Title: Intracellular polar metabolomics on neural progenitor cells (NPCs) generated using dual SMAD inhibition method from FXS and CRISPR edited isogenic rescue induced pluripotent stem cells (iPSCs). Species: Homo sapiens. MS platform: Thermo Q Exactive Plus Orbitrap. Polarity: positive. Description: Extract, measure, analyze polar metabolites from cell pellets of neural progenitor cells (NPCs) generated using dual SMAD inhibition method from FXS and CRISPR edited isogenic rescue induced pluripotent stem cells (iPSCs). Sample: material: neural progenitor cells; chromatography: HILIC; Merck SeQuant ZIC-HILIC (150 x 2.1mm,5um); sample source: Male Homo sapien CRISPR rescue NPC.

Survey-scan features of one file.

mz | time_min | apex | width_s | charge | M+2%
243.157 | 11.98 | 1.9e5 | 19 | - | -
221.017 | 11.98 | 6.5e4 | 81 | - | -
180.113 | 11.98 | 5.6e4 | 13 | - | -
148.087 | 11.98 | 5.2e4 | 13 | - | -
194.081 | 11.98 | 4.8e4 | 23 | - | -
81.034 | 12.03 | 5.1e4 | 29 | - | -
116.126 | 12.06 | 4.9e4 | 13 | - | -
256.983 | 12.06 | 4.3e4 | 12 | - | -
167.154 | 12.08 | 5.7e4 | 14 | - | -
388.342 | 12.08 | 5.6e4 | 52 | - | -
236.112 | 12.08 | 4.8e4 | 29 | - | -
180.138 | 12.08 | 4.6e4 | 16 | - | -
73.085 | 12.10 | 6.2e4 | 26 | - | -
218.081 | 12.10 | 6.0e4 | 13 | - | -
72.045 | 12.10 | 5.6e4 | 23 | - | -
147.092 | 12.10 | 5.4e4 | 20 | - | -
177.095 | 12.10 | 5.0e4 | 26 | - | -
91.054 | 12.13 | 9.9e4 | 9 | - | -
91.095 | 12.13 | 6.5e4 | 115 | - | -
123.051 | 12.13 | 5.1e4 | 16 | - | -
128.090 | 12.13 | 4.1e4 | 12 | - | -
325.160 | 12.15 | 1.4e5 | 20 | - | -
198.001 | 12.15 | 6.6e4 | 69 | - | -
282.119 | 12.15 | 5.0e4 | 12 | - | -
89.060 | 12.15 | 4.8e4 | 22 | - | -
175.108 | 12.15 | 3.9e4 | 7 | - | -
220.925 | 12.18 | 7.9e4 | 26 | - | -
225.123 | 12.18 | 5.8e4 | 22 | - | -
156.149 | 12.18 | 5.6e4 | 13 | - | -
120.066 | 12.18 | 5.4e4 | 13 | - | -
231.181 | 12.18 | 5.2e4 | 13 | - | -
154.097 | 12.18 | 4.9e4 | 30 | - | -
168.138 | 12.18 | 4.7e4 | 16 | - | -
103.087 | 12.18 | 4.5e4 | 10 | - | -
135.055 | 12.18 | 4.1e4 | 13 | - | -
89.073 | 12.20 | 6.7e4 | 30 | - | -
136.067 | 12.22 | 9.1e4 | 12 | - | -
487.213 | 12.22 | 9.0e4 | 14 | - | -
132.150 | 12.22 | 8.2e4 | 61 | - | -
177.066 | 12.22 | 5.2e4 | 12 | - | -
278.995 | 12.22 | 4.5e4 | 19 | - | -
172.133 | 12.22 | 4.2e4 | 9 | - | -
127.087 | 12.25 | 5.5e5 | 43 | - | -
119.086 | 12.25 | 9.4e4 | 32 | - | -
156.138 | 12.25 | 5.6e4 | 32 | - | -
207.113 | 12.25 | 5.5e4 | 7 | - | -
128.107 | 12.25 | 4.9e4 | 10 | - | -
238.176 | 12.25 | 4.7e4 | 12 | - | -
97.040 | 12.25 | 4.6e4 | 6 | - | -
87.056 | 12.25 | 4.4e4 | 19 | - | -
195.076 | 12.25 | 4.1e4 | 12 | - | -
181.031 | 12.27 | 1.0e5 | 56 | - | -
136.056 | 12.27 | 7.5e4 | 30 | - | -
161.092 | 12.27 | 7.2e4 | 105 | - | -
254.102 | 12.27 | 6.3e4 | 62 | - | -
140.107 | 12.27 | 4.9e4 | 26 | - | -
988.407 | 12.30 | 1.2e5 | 7 | - | -
128.954 | 12.30 | 7.6e4 | 26 | - | -
197.008 | 12.30 | 6.7e4 | 62 | - | -
160.061 | 12.30 | 4.4e4 | 25 | - | -
146.165 | 12.32 | 2.7e5 | 23 | - | -
191.186 | 12.32 | 9.1e4 | 22 | - | -
298.197 | 12.32 | 5.4e4 | 12 | - | -
145.062 | 12.32 | 5.4e4 | 14 | - | -
88.095 | 12.32 | 5.3e4 | 14 | - | -
148.087 | 12.32 | 5.2e4 | 16 | - | -
988.761 | 12.35 | 2.6e5 | 14 | - | -
933.995 | 12.35 | 1.7e5 | 16 | - | -
312.212 | 12.35 | 1.1e5 | 30 | - | -
91.055 | 12.35 | 8.9e4 | 17 | - | -
129.139 | 12.35 | 8.5e4 | 22 | - | -
105.106 | 12.35 | 8.0e4 | 36 | - | -
88.079 | 12.35 | 7.2e4 | 20 | - | -
259.128 | 12.35 | 6.1e4 | 23 | - | -
252.191 | 12.35 | 5.7e4 | 22 | - | -
210.076 | 12.35 | 5.6e4 | 39 | - | -
174.076 | 12.35 | 5.2e4 | 39 | - | -
987.699 | 12.37 | 1.1e5 | 6 | - | -
264.191 | 12.37 | 1.0e5 | 29 | - | -
987.405 | 12.37 | 5.9e4 | 22 | - | -
156.077 | 12.37 | 5.3e4 | 35 | - | -
217.118 | 12.37 | 5.2e4 | 13 | - | -
989.817 | 12.37 | 4.9e4 | 7 | - | -
239.102 | 12.39 | 9.9e4 | 61 | - | -
163.079 | 12.39 | 7.6e4 | 347 | - | -
987.643 | 12.42 | 1.2e5 | 20 | - | -
933.666 | 12.44 | 1.2e5 | 14 | - | -
407.054 | 12.44 | 1.1e5 | 20 | - | -
100.025 | 12.44 | 5.3e4 | 6 | - | -
156.138 | 12.44 | 5.2e4 | 10 | - | -
988.701 | 12.47 | 3.5e5 | 10 | - | -
988.645 | 12.47 | 3.4e5 | 7 | - | -
385.072 | 12.47 | 3.3e5 | 17 | 1 | -
988.468 | 12.47 | 1.9e5 | 26 | - | -
322.093 | 12.47 | 7.7e4 | 10 | - | -
422.036 | 12.47 | 6.9e4 | 7 | - | -
271.128 | 12.47 | 5.8e4 | 19 | - | -
277.061 | 12.47 | 4.9e4 | 10 | - | -
988.585 | 12.49 | 3.7e5 | 9 | - | -
191.103 | 12.49 | 1.6e5 | 17 | - | -
